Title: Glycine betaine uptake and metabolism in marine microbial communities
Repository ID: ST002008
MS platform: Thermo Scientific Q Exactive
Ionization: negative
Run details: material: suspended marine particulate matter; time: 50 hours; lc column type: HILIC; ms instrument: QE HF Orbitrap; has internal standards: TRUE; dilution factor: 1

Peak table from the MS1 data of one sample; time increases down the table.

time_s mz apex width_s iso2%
726 202.0029 1.4e5 8 -
727 161.0450 3.5e5 19 -
727 226.0182 1.4e5 9 -
728 101.0233 1.5e5 21 -
730 85.0283 1.5e5 20 -
730 80.9156 1.1e5 8 -
731 60.8696 6.4e5 13 -
731 82.0286 5.2e5 7 -
732 148.0507 5.2e5 19 -
732 121.0509 5.1e5 10 -
732 61.9985 2.4e5 10 -
733 118.0400 4.2e5 7 -
733 214.0806 2.0e5 54 -
733 88.0392 1.5e5 15 -
733 100.0393 1.5e5 18 -
733 144.0558 1.4e5 17 -
733 171.1384 1.3e5 15 -
734 132.0292 4.9e5 14 -
735 97.0396 2.0e5 24 -
735 206.9521 1.3e5 15 -
735 188.9538 8.2e4 7 -
736 112.9845 1.8e5 16 -
738 96.9687 5.9e5 60 -
739 193.0714 2.1e5 14 -
739 80.9156 1.3e5 8 -
739 96.0080 1.2e5 8 -
741 60.9667 6.9e5 10 -
741 222.9148 1.2e5 5 -
742 105.9348 1.5e5 24 -
743 147.0290 6.0e5 16 -
743 77.0534 2.8e5 11 -
743 80.0106 1.7e5 32 -
743 61.0368 1.5e5 7 -
743 192.9974 1.4e5 7 -
743 157.0116 1.2e5 10 -
744 82.0286 5.1e5 9 -
744 61.9983 1.9e5 8 -
744 102.0264 1.4e5 7 -
744 100.0029 1.2e5 8 -
744 125.0345 1.2e5 9 -
745 134.0351 6.8e5 6 -
745 163.0617 6.7e5 6 -
745 148.0507 6.4e5 4 -
745 92.0243 6.2e5 8 -
745 133.0509 6.0e5 5 -
745 136.0506 5.9e5 6 -
745 171.0154 5.8e5 12 -
745 186.0780 5.5e5 8 -
745 159.0669 5.0e5 5 -
745 189.0776 4.3e5 9 -
745 147.0667 4.2e5 4 -
745 122.0349 4.2e5 9 -
745 175.0619 3.8e5 11 -
745 162.0665 3.4e5 11 -
745 144.0558 3.0e5 5 -
745 119.0240 2.7e5 4 -
745 172.0622 2.7e5 16 -
745 146.0715 2.6e5 7 -
745 160.0508 2.4e5 7 -
745 133.0397 2.1e5 5 -
745 190.0728 1.8e5 7 -
745 96.0555 1.8e5 5 -
746 65.0133 6.4e5 10 -
746 145.0133 3.5e5 12 -
746 101.0233 1.8e5 21 -
746 198.9557 9.1e4 10 -
748 73.0283 3.4e5 37 -
748 280.9057 2.0e5 7 -
749 61.0023 5.6e5 4 -
750 61.0093 1.6e5 16 -
750 114.9350 1.8e5 8 -
752 171.0057 4.4e5 12 -
753 61.0268 3.6e5 46 -
754 131.0353 5.5e5 9 -
754 189.0776 3.0e5 8 -
754 198.0781 2.5e5 47 -
754 60.9673 2.4e5 11 -
755 162.9595 9.1e4 9 -
756 181.0136 2.0e5 7 -
757 63.9994 1.6e5 7 -
757 222.9147 1.3e5 13 -
758 171.0669 6.2e5 4 -
758 161.0459 2.7e5 11 -
758 146.0715 2.6e5 40 -
758 160.0508 1.9e5 14 -
758 225.0891 1.9e5 7 -
758 96.0556 1.5e5 9 -
760 76.9902 2.4e5 101 -
760 323.0289 1.2e5 9 -
761 85.0283 1.4e5 10 -
761 129.0911 1.2e5 29 -
761 96.0079 1.1e5 7 -
763 375.1316 2.0e5 12 -
764 66.0086 5.9e5 10 -
764 111.0553 5.2e5 6 -
764 98.0236 4.5e5 22 -
764 95.0239 4.4e5 8 -
764 149.0459 3.0e5 8 -
764 97.0396 2.8e5 10 -
764 125.0346 2.3e5 16 -
765 206.9522 1.6e5 16 -
766 352.1464 5.3e5 10 -
766 415.1114 1.7e5 7 -
766 227.9590 1.5e5 7 -
766 133.9841 1.1e5 8 -
766 60.9567 3.7e5 40 -
766 416.1454 2.3e5 7 -
766 172.0623 2.3e5 8 -
766 128.0343 9.3e4 9 -
767 171.1383 1.9e5 37 -
767 115.0026 1.3e5 23 -
769 121.0285 6.8e5 14 -
769 61.0268 2.8e5 11 -
769 61.0359 2.7e5 50 -
769 280.9057 1.2e5 18 -
770 138.0188 1.7e5 43 -
770 105.9348 1.6e5 12 -
770 88.0028 1.5e5 33 -
771 103.0025 6.7e5 14 -
771 61.0037 2.3e5 8 -
771 72.0079 1.7e5 37 -
771 100.0393 1.6e5 25 -
771 134.9809 1.4e5 11 -
772 100.0029 1.3e5 14 -
773 108.0192 2.7e5 7 -
773 114.0186 2.2e5 21 -
773 111.0189 1.6e5 12 -
774 65.9972 2.2e5 12 -
774 101.0345 1.4e5 10 -
775 215.0739 1.6e5 63 -
776 112.9845 1.6e5 35 -
777 61.0013 6.3e5 8 -
778 90.0086 5.0e5 7 -
778 93.0082 3.1e5 14 -
778 116.0244 2.5e5 4 -
778 138.0663 2.4e5 28 -
778 265.9102 1.5e5 8 -
779 186.0779 5.0e5 6 -
779 144.0558 2.3e5 23 -
779 80.9156 1.1e5 10 -
780 118.0400 6.7e5 6 -
780 171.0668 6.5e5 5 -
780 147.0667 3.0e5 15 -
780 187.0620 2.7e5 18 -
780 156.0560 1.4e5 14 -
781 61.0052 2.2e5 8 -
781 60.9768 1.8e5 19 -
781 222.9146 1.8e5 21 -
781 415.1464 1.9e5 16 -
781 162.9593 1.6e5 9 -
783 114.9352 2.3e5 44 -
783 85.0284 1.2e5 17 -
784 121.0509 6.7e5 4 -
784 130.0401 6.6e5 9 -
784 157.0512 6.3e5 8 -
784 105.0447 6.1e5 4 -
784 123.0554 5.9e5 4 -
784 118.0400 5.7e5 4 -
784 110.0348 5.3e5 6 -
784 95.0240 5.2e5 5 -
784 107.0240 5.1e5 12 -
784 159.0669 5.0e5 4 -
784 175.0618 4.8e5 8 -
784 150.0664 4.7e5 10 -
784 111.0553 4.0e5 8 -
784 140.9647 3.5e5 78 -
784 125.0346 3.1e5 8 -
784 61.0270 2.9e5 15 -
784 173.0825 2.9e5 10 -
784 121.0397 2.8e5 18 -
784 216.0889 2.4e5 6 -
784 161.0461 2.3e5 10 -
784 146.0352 2.0e5 11 -
784 185.0825 1.6e5 12 -
784 72.0079 1.6e5 7 -
785 61.0168 6.0e5 5 -
787 249.9704 1.7e5 17 -
788 61.0367 1.6e5 10 -
788 157.0115 1.3e5 9 -
790 256.9466 1.1e5 6 -
791 129.0912 1.2e5 12 -
792 96.9589 1.6e5 18 -
793 214.9335 1.2e5 8 -
795 248.9223 1.5e5 7 -
796 61.0270 3.4e5 8 -
796 156.9423 2.6e5 57 -
796 246.9301 2.3e5 29 -
797 80.0105 2.4e5 61 -
797 188.9538 2.0e5 56 -
798 189.0778 1.5e5 7 -
798 105.9348 1.3e5 12 -
798 304.9207 1.2e5 21 -
798 88.0028 1.2e5 7 -
799 101.0344 1.1e5 17 -
800 280.9058 2.9e5 27 -
800 200.9860 1.6e5 7 -
801 272.9246 1.8e5 32 -
801 222.9146 1.6e5 34 -
802 256.9112 2.2e5 24 -
804 61.9986 2.1e5 11 -
805 92.0494 2.0e5 87 -
806 190.9744 1.8e5 25 -
806 256.9466 1.5e5 12 -
806 112.9845 1.5e5 15 -
806 88.0028 1.4e5 4 -
807 171.9905 4.4e5 9 -
808 75.9934 2.6e5 110 -
809 61.0043 2.4e5 15 -
809 101.0233 1.5e5 13 -
810 129.0911 1.9e5 18 -
810 203.9287 1.2e5 12 -
810 162.9593 1.0e5 6 -
811 163.0618 6.7e5 12 -
811 157.0511 6.6e5 5 -
811 121.0508 6.4e5 4 -
811 148.0507 6.2e5 10 -
811 171.0668 5.8e5 4 -
811 150.0664 5.3e5 10 -
811 159.0668 5.0e5 4 -
811 186.0780 4.9e5 11 -
811 134.0350 4.9e5 12 -
811 133.0510 4.2e5 21 -
811 177.0775 2.7e5 26 -
811 187.0619 2.3e5 11 -
811 111.0189 1.9e5 18 -
811 166.0535 1.6e5 36 -
811 210.0590 1.5e5 27 -
811 214.0803 1.3e5 11 -
811 135.9442 1.2e5 14 -
812 124.0506 3.6e5 9 -
812 148.9610 3.5e5 57 -
812 99.0188 3.3e5 6 -
812 108.0192 2.5e5 7 -
812 172.9762 2.3e5 21 -
812 125.0346 2.2e5 8 -
812 137.0347 1.5e5 14 -
812 76.9688 1.3e5 10 -
812 100.0393 1.3e5 8 -
812 96.0080 1.2e5 16 -
812 180.9575 3.7e5 60 -
812 60.9736 1.8e5 11 -
812 87.0188 1.8e5 8 -
813 238.9486 2.8e5 50 -
813 171.1383 1.6e5 37 -
813 107.0370 1.4e5 15 -
813 112.9981 1.2e5 13 -
813 265.9104 1.1e5 9 -
814 132.9834 3.9e5 96 -
814 100.0029 9.2e4 8 -
816 121.0396 2.4e5 11 -
816 160.0508 1.8e5 13 -
816 61.0101 1.7e5 13 -
816 200.0938 1.4e5 5 -
816 119.0604 1.3e5 5 -
818 214.9335 1.5e5 16 -
819 61.0368 1.6e5 11 -
821 206.9521 1.6e5 51 -
821 135.9442 1.1e5 10 -
823 87.0076 2.5e5 12 -
823 173.0461 2.1e5 18 -
823 146.0715 2.1e5 27 -
823 202.0731 1.5e5 10 -
824 118.0400 4.3e5 6 -
824 122.0350 4.1e5 7 -
825 162.0666 2.1e5 10 -
826 367.0363 2.9e5 13 -
826 116.9334 1.0e5 8 -
827 176.9320 2.2e5 10 -
827 190.0729 1.8e5 10 -
827 242.9044 1.1e5 6 -
828 60.9672 4.1e5 5 -
829 115.0390 1.6e5 35 -
830 138.0187 1.4e5 24 -
832 103.9978 5.1e5 44 -
833 86.0237 5.0e5 6 -
835 227.9634 2.7e5 15 -
836 97.0084 6.7e5 6 -
836 97.0101 5.9e5 13 -
836 100.9590 4.2e5 16 -
837 81.9520 3.6e5 15 -
837 61.0043 3.0e5 15 -
837 96.9327 2.8e5 7 -
837 60.9751 2.5e5 6 -
838 93.0334 3.7e5 22 -
839 227.9590 4.6e5 12 -
839 60.9566 3.8e5 36 -
839 505.8565 2.6e5 8 -
840 105.0447 5.8e5 23 -
840 198.9185 3.5e5 14 -
840 412.8316 3.2e5 11 -
841 314.8769 6.3e5 14 -
841 136.0507 6.1e5 21 -
841 120.0557 5.3e5 23 -
841 115.0754 4.1e5 73 -
841 218.9050 4.0e5 18 -
841 95.9510 3.8e5 12 -
841 174.9368 3.6e5 22 -
841 97.0472 3.0e5 14 -
841 138.9367 2.7e5 22 -
841 217.8972 1.8e5 9 -
842 226.0542 4.1e5 54 -
842 213.0731 3.0e5 20 -
842 114.9352 2.5e5 18 -
842 195.6290 2.0e5 6 -
843 61.0270 3.4e5 30 -
843 98.9656 2.8e5 14 -
844 152.9167 7.0e5 19 -
844 131.0353 6.2e5 15 -
844 61.0174 5.9e5 8 -
844 158.0075 5.5e5 215 -
844 123.0553 5.0e5 23 -
844 134.0350 4.4e5 17 -
844 110.0349 4.0e5 16 -
844 186.0780 3.2e5 12 -
844 198.9271 2.9e5 14 -
844 97.0294 2.9e5 16 -
845 88.0028 3.1e5 20 -
845 157.1226 3.5e5 45 -
845 137.9399 2.8e5 15 -
845 218.8937 2.7e5 22 -
845 84.0079 2.5e5 13 -
845 162.0665 2.5e5 11 -
848 232.8744 6.0e5 21 -
848 171.0668 4.2e5 15 -
848 147.0667 2.9e5 8 -
848 115.0390 2.4e5 17 -
848 112.9981 1.4e5 20 -
848 119.0240 1.4e5 6 -
849 60.8696 6.4e5 6 -
850 82.0399 6.0e5 7 -
850 81.0446 5.8e5 8 -
850 122.0349 4.5e5 17 -
850 124.0506 4.0e5 5 -
850 95.0241 3.6e5 7 -
850 107.0433 3.3e5 9 -
850 90.0086 2.6e5 8 -
852 87.0076 2.7e5 18 -
853 61.9982 2.6e5 6 -
853 227.9623 2.5e5 11 -
854 249.9703 1.6e5 28 -
855 434.8138 2.7e5 10 -
855 60.9735 2.0e5 6 -
856 61.0173 6.1e5 6 -
857 336.8595 2.1e5 11 -
859 112.9845 2.3e5 11 -
859 114.9352 1.8e5 32 -
859 191.0192 1.8e5 7 -
859 105.9349 1.7e5 20 -
859 101.0233 1.5e5 22 -
860 238.8789 1.5e5 9 -
860 61.0056 1.3e5 8 -
861 128.9670 1.8e5 19 -
862 157.0116 1.2e5 20 -
863 96.9686 3.8e5 27 -
863 176.9320 2.1e5 19 -
865 61.0269 3.0e5 11 -
865 97.0396 1.7e5 4 -
866 60.9568 3.7e5 44 -
866 60.9732 1.5e5 16 -
867 123.9010 2.2e5 28 -
867 114.0186 1.2e5 6 -
868 205.1594 2.1e5 20 -
868 171.1384 1.6e5 26 -
868 189.0400 1.4e5 9 -
869 214.0804 1.5e5 57 -
871 92.0242 6.9e5 9 -
871 105.0447 5.3e5 10 -
871 90.0086 5.1e5 5 -
871 134.0350 4.7e5 16 -
871 118.0400 4.5e5 9 -
871 175.0619 3.9e5 14 -
871 108.0192 3.8e5 15 -
871 110.0349 3.7e5 15 -
871 147.0668 3.3e5 28 -
871 93.0082 3.2e5 11 -
871 61.0269 2.7e5 25 -
871 149.0460 2.5e5 18 -
871 121.0397 2.5e5 17 -
871 161.0460 2.4e5 22 -
871 160.0508 2.4e5 13 -
871 116.0244 2.0e5 17 -
871 137.0348 2.0e5 22 -
871 201.0778 1.6e5 10 -
871 133.0398 1.4e5 10 -
871 146.0350 1.4e5 19 -
871 134.0714 1.4e5 17 -
872 129.0912 1.4e5 9 -
873 61.0022 4.9e5 7 -
873 339.9045 2.2e5 69 -
874 150.0665 4.9e5 17 -
874 97.0396 2.9e5 12 -
874 125.0346 2.5e5 14 -
874 184.0622 2.0e5 26 -
874 152.0457 1.8e5 10 -
874 173.0825 1.8e5 26 -
874 190.0730 1.7e5 12 -
874 158.0466 1.3e5 10 -
874 166.0616 1.3e5 13 -
874 113.0345 1.3e5 14 -
874 111.0189 1.3e5 17 -
